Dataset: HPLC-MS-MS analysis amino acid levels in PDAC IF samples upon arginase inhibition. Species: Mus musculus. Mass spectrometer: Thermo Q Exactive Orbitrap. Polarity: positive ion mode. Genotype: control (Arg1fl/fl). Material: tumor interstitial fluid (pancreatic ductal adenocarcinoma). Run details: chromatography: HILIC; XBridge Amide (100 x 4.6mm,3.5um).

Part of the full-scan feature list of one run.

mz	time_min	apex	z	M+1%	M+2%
470.757	5.94	7.3e4	2	59	-
300.946	5.94	5.8e4	-	-	-
481.222	5.94	4.7e4	-	-	-
338.279	5.94	4.5e4	-	-	-
288.160	5.94	4.3e4	-	-	-
438.781	5.94	4.0e4	-	-	-
240.028	5.94	3.2e4	-	-	-
250.093	5.97	8.7e5	1	10	-
339.240	5.97	5.3e5	-	-	-
323.266	5.97	3.0e5	1	23	-
438.320	5.97	2.1e5	-	-	-
460.293	5.97	1.9e5	2	45	-
492.771	5.97	1.3e5	2	48	-
245.099	5.97	7.1e4	-	-	-
144.175	5.97	6.9e4	-	-	-
220.941	5.97	6.3e4	-	-	-
286.212	5.97	6.2e4	-	-	-
424.282	5.97	4.7e4	-	-	-
480.308	5.99	7.0e5	1	27	29
478.292	5.99	5.8e5	1	22	-
240.232	5.99	4.1e5	1	13	-
468.344	5.99	2.6e5	1	25	-
202.969	5.99	2.1e5	-	-	-
146.019	5.99	2.0e5	-	-	-
410.266	5.99	1.2e5	-	-	-
480.345	5.99	1.1e5	-	-	-
298.186	5.99	7.9e4	-	-	-
326.217	5.99	7.5e4	-	-	-
274.238	5.99	5.9e4	-	-	-
161.993	5.99	5.7e4	-	-	-
82.042	5.99	4.1e4	-	-	-
269.222	5.99	3.8e4	-	-	-
436.305	5.99	3.3e4	-	-	-
416.337	6.02	4.3e5	1	32	-
218.943	6.02	3.3e5	-	-	-
388.269	6.02	3.2e5	1	23	-
300.290	6.02	3.0e5	-	-	-
477.246	6.02	1.1e5	-	-	-
412.290	6.02	5.5e4	-	-	-
315.264	6.02	5.2e4	-	-	-
336.225	6.02	5.1e4	-	-	-
272.197	6.02	4.2e4	-	-	-
207.124	6.02	4.0e4	-	-	-
368.264	6.02	3.9e4	-	-	-
347.146	6.02	3.8e4	-	-	-
317.189	6.02	3.6e4	-	-	-
284.972	6.02	3.5e4	-	-	-
468.308	6.04	7.7e5	1	25	-
340.248	6.04	2.7e5	1	22	-
414.321	6.04	2.2e5	1	27	-
372.274	6.04	1.8e5	1	21	-
434.180	6.04	1.5e5	1	29	-
337.237	6.04	1.5e5	-	-	-
492.249	6.04	1.0e5	-	-	-
319.115	6.04	7.9e4	-	-	-
456.316	6.04	6.9e4	-	-	-
377.229	6.04	6.7e4	-	-	-
319.226	6.04	6.3e4	-	-	-
118.830	6.04	4.1e4	-	-	-
490.291	6.04	3.5e4	-	-	-
389.193	6.04	3.2e4	-	-	-
83.064	6.04	3.1e4	-	-	-
203.139	6.07	2.8e5	1	9	-
328.248	6.07	2.6e5	1	20	67
440.313	6.07	2.3e5	1	27	-
430.338	6.07	1.2e5	-	-	-
459.351	6.07	8.6e4	-	-	-
452.277	6.07	7.1e4	-	-	-
455.110	6.07	6.9e4	-	-	-
476.276	6.07	6.8e4	1	30	-
337.126	6.07	6.7e4	-	-	-
372.285	6.07	6.6e4	-	-	-
250.956	6.07	6.4e4	-	-	-
433.219	6.07	5.7e4	-	-	-
393.203	6.07	5.2e4	-	-	-
453.369	6.07	5.0e4	-	-	-
98.071	6.07	4.0e4	-	-	-
194.946	6.07	3.6e4	-	-	-
417.153	6.07	3.4e4	-	-	-
461.271	6.07	3.4e4	-	-	-
139.123	6.07	3.1e4	-	-	-
182.190	6.09	4.4e5	1	16	-
412.305	6.09	3.0e5	1	26	-
382.258	6.09	1.4e5	1	27	-
276.199	6.09	1.3e5	-	-	-
83.064	6.09	7.5e4	-	-	-
370.270	6.09	7.4e4	-	-	-
266.930	6.09	6.8e4	-	-	-
424.327	6.09	4.6e4	-	-	-
369.285	6.09	4.3e4	-	-	-
253.141	6.09	4.1e4	-	-	-
351.275	6.09	4.0e4	-	-	-
212.164	6.09	3.9e4	-	-	-
475.371	6.09	3.8e4	-	-	-
289.223	6.11	5.4e5	1	10	-
259.176	6.11	3.9e5	1	9	-
303.120	6.11	3.3e5	-	-	-
386.290	6.11	3.2e5	1	20	-
388.305	6.11	3.1e5	1	19	-
338.232	6.11	2.7e5	-	-	-
282.191	6.11	2.3e5	-	-	-
266.196	6.11	1.7e5	-	-	-
429.295	6.11	1.3e5	-	-	-
208.144	6.11	1.2e5	-	-	-
253.191	6.11	1.1e5	-	-	-
288.228	6.11	1.1e5	-	-	-
231.170	6.11	1.0e5	-	-	-
183.113	6.11	9.6e4	-	-	-
410.289	6.11	9.4e4	-	-	-
354.985	6.11	7.4e4	-	-	-
127.050	6.11	7.4e4	-	-	-
339.010	6.11	6.3e4	-	-	-
443.322	6.11	6.2e4	-	-	-
480.278	6.11	5.8e4	-	-	-
269.126	6.11	5.6e4	-	-	-
239.079	6.11	4.5e4	-	-	-
301.187	6.11	4.4e4	-	-	-
303.035	6.11	4.3e4	-	-	-
260.222	6.11	4.1e4	-	-	-
288.178	6.11	3.9e4	-	-	-
217.104	6.11	3.4e4	-	-	-
274.183	6.14	4.1e5	1	14	-
246.206	6.14	3.9e5	1	14	-
153.090	6.14	2.7e5	-	-	-
154.086	6.14	1.1e5	-	-	-
168.113	6.14	9.9e4	-	-	-
389.291	6.14	8.1e4	-	-	-
253.152	6.14	5.0e4	-	-	-
281.053	6.14	4.9e4	-	-	-
272.258	6.14	3.9e4	-	-	-
314.232	6.16	6.9e5	1	17	-
384.274	6.16	2.8e5	1	20	-
478.400	6.16	6.5e4	-	-	-
116.891	6.16	3.1e4	-	-	-
172.972	6.19	4.5e5	-	-	-
188.946	6.19	3.9e5	-	-	-
174.185	6.19	2.2e5	-	-	-
156.998	6.19	1.1e5	-	-	-
275.068	6.19	9.9e4	-	-	-
416.322	6.19	8.1e4	-	-	-
358.270	6.19	8.0e4	-	-	-
302.232	6.19	6.4e4	-	-	-
190.944	6.19	5.3e4	-	-	-
292.094	6.19	3.3e4	-	-	-
456.332	6.19	3.2e4	-	-	-
174.102	6.19	3.2e4	-	-	-
300.278	6.21	6.6e5	2	39	-
358.258	6.21	5.3e5	1	19	-
156.845	6.21	4.5e5	-	-	-
158.843	6.21	4.3e5	-	-	-
312.217	6.21	2.4e5	-	-	-
360.274	6.21	1.9e5	-	-	-
232.993	6.21	1.1e5	-	-	-
217.019	6.21	9.1e4	-	-	-
230.211	6.21	5.7e4	-	-	-
160.841	6.21	5.5e4	-	-	-
486.328	6.21	5.0e4	-	-	-
196.170	6.21	4.3e4	-	-	-
243.958	6.21	4.3e4	-	-	-
187.108	6.21	4.0e4	-	-	-
366.285	6.21	3.4e4	-	-	-
274.165	6.21	3.3e4	-	-	-
185.128	6.21	3.2e4	-	-	-
174.970	6.21	3.0e4	-	-	-
155.154	6.24	8.8e5	1	9	-
199.039	6.24	7.8e5	-	-	-
197.040	6.24	4.1e5	-	-	-
117.113	6.24	2.9e5	-	-	-
147.076	6.24	2.6e5	-	-	-
336.216	6.24	1.8e5	-	-	-
142.869	6.24	1.7e5	-	-	-
154.050	6.24	1.6e5	-	-	-
140.871	6.24	1.5e5	-	-	-
300.228	6.24	1.2e5	-	-	-
113.035	6.24	1.1e5	-	-	-
161.092	6.24	9.0e4	-	-	-
241.093	6.24	7.5e4	-	-	-
177.066	6.24	7.1e4	-	-	-
463.230	6.24	6.2e4	-	-	-
419.204	6.24	4.2e4	-	-	-
241.960	6.24	4.1e4	-	-	-
91.058	6.24	3.2e4	-	-	-
457.794	6.26	4.8e5	2	39	-
490.271	6.26	4.3e5	2	54	-
287.125	6.26	3.8e5	-	-	-
369.107	6.26	3.0e5	-	-	-
468.257	6.26	2.6e5	2	41	-
473.263	6.26	1.9e5	-	-	-
353.133	6.26	1.5e5	-	-	-
415.211	6.26	1.4e5	-	-	-
479.248	6.26	1.3e5	2	30	-
300.217	6.26	1.2e5	-	-	-
487.235	6.26	1.1e5	2	43	-
432.237	6.26	1.1e5	-	-	-
481.160	6.26	9.6e4	-	-	-
482.285	6.26	9.1e4	2	48	-
411.214	6.26	7.4e4	-	-	-
486.815	6.26	7.1e4	-	-	-
390.284	6.26	7.0e4	-	-	-
460.273	6.26	6.9e4	2	42	-
355.247	6.26	6.6e4	-	-	-
356.243	6.26	6.1e4	-	-	-
498.187	6.26	5.3e4	-	-	-
287.233	6.26	5.3e4	-	-	-
424.227	6.26	4.2e4	-	-	-
129.066	6.26	3.8e4	-	-	-
146.117	6.26	3.8e4	-	-	-
391.089	6.26	3.5e4	-	-	-
398.274	6.26	3.5e4	-	-	-
389.204	6.28	4.8e5	-	-	-
168.065	6.28	2.9e5	-	-	-
170.081	6.28	2.4e5	-	-	-
472.799	6.28	1.8e5	2	49	-
214.159	6.28	1.4e5	-	-	-
345.178	6.28	1.3e5	-	-	-
308.185	6.28	1.2e5	-	-	-
325.081	6.28	9.0e4	-	-	-
350.163	6.28	6.6e4	-	-	-
101.093	6.28	5.3e4	-	-	-
422.195	6.28	5.2e4	-	-	-
130.065	6.28	4.3e4	-	-	-
160.097	6.28	4.0e4	-	-	-
150.112	6.28	3.9e4	-	-	-
259.060	6.28	3.8e4	-	-	-
116.794	6.30	3.0e5	-	-	-
243.099	6.30	2.8e5	-	-	-
125.000	6.30	1.7e5	-	-	-
101.095	6.30	1.5e5	-	-	-
494.811	6.30	1.3e5	2	44	-
101.094	6.30	9.2e4	-	-	-
150.055	6.30	8.2e4	-	-	-
323.065	6.30	7.7e4	-	-	-
121.050	6.30	7.6e4	-	-	-
411.118	6.30	7.4e4	-	-	-
140.011	6.30	6.4e4	-	-	-
117.044	6.30	5.6e4	-	-	-
337.142	6.30	4.3e4	-	-	-
491.147	6.30	4.1e4	-	-	-
152.071	6.30	4.0e4	-	-	-
388.269	6.33	7.2e5	1	24	-
409.198	6.33	5.8e5	1	17	-
332.243	6.33	5.1e5	1	18	-
239.175	6.33	4.9e5	1	14	-
387.214	6.33	4.2e5	1	13	-
335.222	6.33	2.9e5	1	16	-
429.294	6.33	1.5e5	-	-	-
393.225	6.33	1.4e5	1	20	-
425.171	6.33	1.1e5	-	-	-
251.078	6.33	9.8e4	-	-	-
212.071	6.33	6.9e4	-	-	-
483.263	6.33	6.3e4	2	76	-
245.099	6.33	5.7e4	-	-	-
450.786	6.33	5.6e4	-	-	-
281.234	6.33	5.5e4	-	-	-
89.057	6.33	5.2e4	-	-	-
359.315	6.33	5.0e4	-	-	-
216.159	6.33	4.8e4	-	-	-
240.028	6.33	4.2e4	-	-	-
254.186	6.33	4.1e4	-	-	-
170.118	6.33	3.6e4	-	-	-
262.201	6.35	2.3e5	1	19	-
476.228	6.35	1.6e5	1	49	-
423.153	6.35	1.5e5	-	-	-
208.064	6.35	1.3e5	-	-	-
418.176	6.35	1.3e5	1	29	-
317.211	6.35	7.8e4	-	-	-
289.033	6.35	6.6e4	-	-	-
309.130	6.35	6.5e4	-	-	-
198.010	6.35	6.1e4	-	-	-
263.031	6.35	6.1e4	-	-	-
440.182	6.35	6.0e4	-	-	-
261.073	6.35	5.6e4	-	-	-
339.275	6.38	3.8e5	1	18	-
240.065	6.38	2.1e5	-	-	-
218.034	6.38	1.5e5	-	-	-
183.061	6.38	1.4e5	-	-	-
372.285	6.38	1.4e5	-	-	-
158.012	6.38	1.3e5	-	-	-
456.132	6.38	1.1e5	-	-	-
315.134	6.38	1.0e5	-	-	-
307.267	6.38	9.5e4	-	-	-
225.072	6.38	9.5e4	-	-	-
247.108	6.38	8.4e4	-	-	-
274.201	6.38	7.7e4	-	-	-
166.051	6.38	7.4e4	-	-	-
226.048	6.38	5.8e4	-	-	-
269.186	6.38	5.0e4	-	-	-
142.123	6.38	4.9e4	-	-	-
167.074	6.38	4.8e4	-	-	-
224.088	6.38	4.8e4	-	-	-
186.148	6.38	4.7e4	-	-	-
197.960	6.38	4.3e4	-	-	-
289.019	6.38	3.9e4	-	-	-
222.005	6.40	8.7e5	1	6	-
165.051	6.40	7.1e5	1	6	15
237.979	6.40	7.0e5	1	6	10
104.992	6.40	6.7e5	-	-	-
199.001	6.40	5.2e5	-	-	-
218.943	6.40	4.2e5	-	-	-
150.058	6.40	3.8e5	-	-	-
196.952	6.40	3.7e5	-	-	-
278.955	6.40	3.5e5	-	-	-
265.179	6.40	3.2e5	-	-	-
202.969	6.40	3.1e5	-	-	-
294.929	6.40	3.0e5	-	-	-
377.267	6.40	2.4e5	-	-	-
315.239	6.40	2.1e5	-	-	-
200.996	6.40	2.1e5	-	-	-
234.917	6.40	2.0e5	-	-	-
206.077	6.40	1.9e5	-	-	-
185.021	6.40	1.9e5	-	-	-
188.014	6.40	1.9e5	-	-	-
410.337	6.40	1.2e5	-	-	-
172.040	6.40	1.2e5	-	-	-
339.017	6.40	1.1e5	-	-	-
429.317	6.40	1.1e5	-	-	-
262.981	6.40	9.6e4	-	-	-
98.975	6.40	8.4e4	-	-	-
358.281	6.40	7.8e4	-	-	-
420.192	6.40	7.6e4	-	-	-
393.247	6.40	6.0e4	-	-	-
376.931	6.40	5.6e4	-	-	-
409.220	6.40	5.4e4	-	-	-
182.026	6.40	5.4e4	-	-	-
209.165	6.40	5.4e4	-	-	-
354.941	6.40	5.2e4	-	-	-
184.046	6.40	5.2e4	-	-	-
296.927	6.40	4.8e4	-	-	-
324.996	6.40	4.4e4	-	-	-
206.027	6.40	4.0e4	-	-	-
121.974	6.40	3.7e4	-	-	-
132.065	6.40	3.6e4	-	-	-
158.996	6.40	3.5e4	-	-	-
145.097	6.42	4.4e5	-	-	-
128.071	6.42	4.3e5	1	8	-
81.988	6.42	2.3e5	-	-	-
208.111	6.42	1.9e5	-	-	-
141.139	6.42	1.4e5	-	-	-
297.991	6.42	1.1e5	-	-	-
316.234	6.42	1.0e5	-	-	-
122.964	6.42	8.1e4	-	-	-
180.159	6.42	7.5e4	-	-	-
296.137	6.42	4.5e4	-	-	-
111.044	6.42	4.4e4	-	-	-
236.915	6.42	4.0e4	-	-	-
186.112	6.42	4.0e4	-	-	-
426.321	6.45	3.5e5	1	28	-
163.133	6.45	2.8e5	-	-	-
380.255	6.45	1.4e5	-	-	-
185.051	6.45	1.3e5	-	-	-
170.854	6.45	4.6e4	-	-	-
185.164	6.45	4.3e4	-	-	-
418.242	6.45	3.9e4	-	-	-
102.066	6.47	8.2e5	-	-	-
379.127	6.47	6.8e5	1	17	-
184.056	6.47	4.6e5	-	-	-
201.037	6.47	2.5e5	-	-	-
396.154	6.47	2.5e5	-	-	-
136.112	6.47	2.2e5	-	-	-
417.083	6.47	1.8e5	-	-	-
256.985	6.47	1.6e5	-	-	-
153.138	6.47	1.6e5	-	-	-
217.016	6.47	1.2e5	-	-	-
321.131	6.47	9.8e4	-	-	-
225.083	6.47	9.4e4	-	-	-
175.989	6.47	7.9e4	-	-	-
478.197	6.47	6.6e4	-	-	-
314.244	6.47	6.5e4	-	-	-
186.054	6.47	6.0e4	-	-	-
113.071	6.47	6.0e4	-	-	-
394.342	6.47	4.3e4	-	-	-
140.108	6.47	3.7e4	-	-	-
154.097	6.49	6.0e5	-	-	-
267.207	6.49	3.8e5	1	13	-
142.159	6.49	1.2e5	-	-	-
170.112	6.49	1.1e5	-	-	-
170.109	6.49	1.1e5	-	-	-
192.231	6.49	7.6e4	-	-	-
65.019	6.49	7.5e4	-	-	-
288.178	6.49	7.2e4	-	-	-
372.297	6.49	6.7e4	-	-	-
233.078	6.49	6.5e4	-	-	-
284.185	6.49	6.4e4	-	-	-
301.104	6.49	6.4e4	-	-	-
330.227	6.49	6.3e4	-	-	-
227.223	6.49	5.3e4	-	-	-
356.363	6.49	4.9e4	-	-	-
89.069	6.49	4.8e4	-	-	-
97.016	6.49	4.1e4	-	-	-
246.784	6.49	3.9e4	-	-	-
96.081	6.49	3.9e4	-	-	-
251.949	6.49	3.7e4	-	-	-
260.761	6.49	3.3e4	-	-	-
170.092	6.52	4.3e5	-	-	-
314.280	6.52	1.3e5	-	-	-
179.104	6.52	9.8e4	-	-	-
140.082	6.52	7.7e4	-	-	-
169.058	6.52	7.2e4	-	-	-
97.991	6.52	5.2e4	-	-	-
174.013	6.52	5.0e4	-	-	-
